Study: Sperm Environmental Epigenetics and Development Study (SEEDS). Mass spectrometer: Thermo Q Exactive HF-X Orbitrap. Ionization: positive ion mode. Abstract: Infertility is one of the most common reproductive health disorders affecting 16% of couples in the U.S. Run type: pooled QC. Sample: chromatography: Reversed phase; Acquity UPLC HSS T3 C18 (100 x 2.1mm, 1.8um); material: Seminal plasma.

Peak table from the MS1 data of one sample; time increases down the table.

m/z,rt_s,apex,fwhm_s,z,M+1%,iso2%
246.1337,167,1.3e6,10,-,-,-
102.1278,167,1.3e6,58,-,-,-
132.1021,168,2.0e7,11,-,-,-
116.9860,168,1.4e7,30,-,-,-
359.9182,168,4.2e6,6,-,-,-
360.1691,168,2.6e6,4,-,-,-
479.8900,168,1.9e6,4,-,-,-
406.9592,169,2.6e7,6,-,-,-
304.1503,169,1.0e7,4,-,-,-
547.2364,169,7.0e6,4,-,-,-
100.1122,169,2.3e6,7,-,-,-
147.0766,169,1.6e6,7,-,-,-
238.1474,171,2.1e7,4,-,-,-
132.9584,171,1.6e7,9,-,-,-
164.9846,171,1.4e7,27,-,-,-
310.1397,171,6.6e6,6,-,-,-
230.1388,171,2.7e6,4,-,-,-
284.1468,171,1.3e6,4,-,-,-
144.0657,172,6.9e6,6,-,-,-
260.1493,172,3.9e6,4,-,-,-
410.1935,172,3.0e6,3,-,-,-
410.4443,172,2.3e6,5,-,-,-
115.0391,172,2.1e6,9,-,-,-
87.0441,172,1.9e6,7,-,-,-
295.7802,174,1.2e7,9,3,34,-
435.1843,174,8.4e6,9,2,35,-
443.1667,174,5.5e6,9,2,35,-
847.3801,174,4.9e6,9,-,-,-
425.6974,174,4.4e6,9,-,-,-
301.1041,174,4.1e6,9,3,35,-
451.1527,174,3.1e6,9,-,-,-
99.0441,174,2.8e6,6,-,-,-
139.0368,174,2.3e6,7,-,-,-
106.0464,174,2.3e6,7,-,-,-
413.9415,174,2.2e6,7,-,-,-
450.6489,174,2.1e6,7,-,-,-
300.7682,174,2.0e6,9,-,-,-
129.0548,174,1.8e6,7,-,-,-
152.9693,174,1.4e6,146,-,-,-
446.1754,174,1.4e6,7,-,-,-
106.0500,174,1.2e6,99,-,-,-
119.0191,174,9.3e5,146,-,-,-
116.9860,175,1.6e7,7,-,-,-
150.9689,175,1.4e7,7,-,-,-
134.9966,175,1.0e7,40,-,-,-
148.0606,175,9.5e5,9,-,-,-
223.0637,177,1.6e7,19,-,-,-
128.0456,177,4.7e6,4,-,-,-
104.9635,177,4.6e6,78,-,-,-
181.9873,177,3.1e6,78,-,-,-
122.9740,177,1.7e6,80,-,-,-
279.0951,178,5.9e6,6,-,-,-
549.6029,178,9.7e5,10,-,-,-
295.7801,180,7.1e6,4,-,-,-
472.4832,180,6.5e6,4,-,-,-
378.1751,180,6.2e6,6,2,32,-
472.7339,180,6.1e6,4,-,-,-
296.1528,180,3.6e6,6,-,-,-
187.0578,181,4.6e6,4,-,-,-
309.0975,183,4.5e6,6,-,-,-
101.0598,183,1.3e6,7,-,-,-
137.0459,184,3.3e6,4,-,-,-
142.0864,184,1.8e6,6,-,-,-
472.4833,187,5.8e6,6,2,42,-
378.3886,187,4.2e6,7,-,-,-
378.5888,187,2.1e6,9,-,-,-
276.1442,187,1.4e6,7,-,-,-
161.0186,187,1.3e6,6,-,-,-
166.0478,187,9.5e5,7,-,-,-
133.0346,187,9.2e5,22,-,-,-
161.0122,188,2.1e6,80,-,-,-
83.0216,188,1.8e6,35,-,-,-
132.9583,190,1.6e7,32,1,2,-
163.9767,190,1.5e7,19,1,3,-
191.0735,190,8.5e6,5,-,-,-
498.2467,190,4.4e6,5,-,-,-
250.0798,190,2.9e6,6,-,-,-
398.5981,190,2.6e6,5,-,-,-
250.0761,190,2.0e6,6,-,-,-
149.0266,190,1.6e6,5,-,-,-
143.0340,190,1.6e6,9,-,-,-
251.0732,190,1.3e6,6,-,-,-
129.0547,190,1.3e6,10,-,-,-
152.0707,192,8.5e5,12,-,-,-
217.0503,193,5.2e6,4,-,-,-
177.0578,193,1.1e6,6,-,-,-
159.0473,193,8.1e5,9,-,-,-
282.8124,194,3.0e6,7,-,-,-
121.0842,194,2.7e6,6,-,-,-
103.0543,194,2.3e6,6,-,-,-
437.7144,196,2.1e7,6,2,46,-
116.9860,196,2.0e7,27,1,2,-
437.9651,196,1.9e7,6,-,-,-
583.2839,196,5.5e6,6,3,74,-
140.0683,196,4.4e6,15,-,-,-
438.4666,196,3.2e6,6,-,-,-
511.9067,196,2.6e6,6,3,79,-
90.9767,196,8.7e5,77,-,-,-
497.9916,197,3.1e6,7,-,-,-
470.9021,197,1.2e6,4,-,-,-
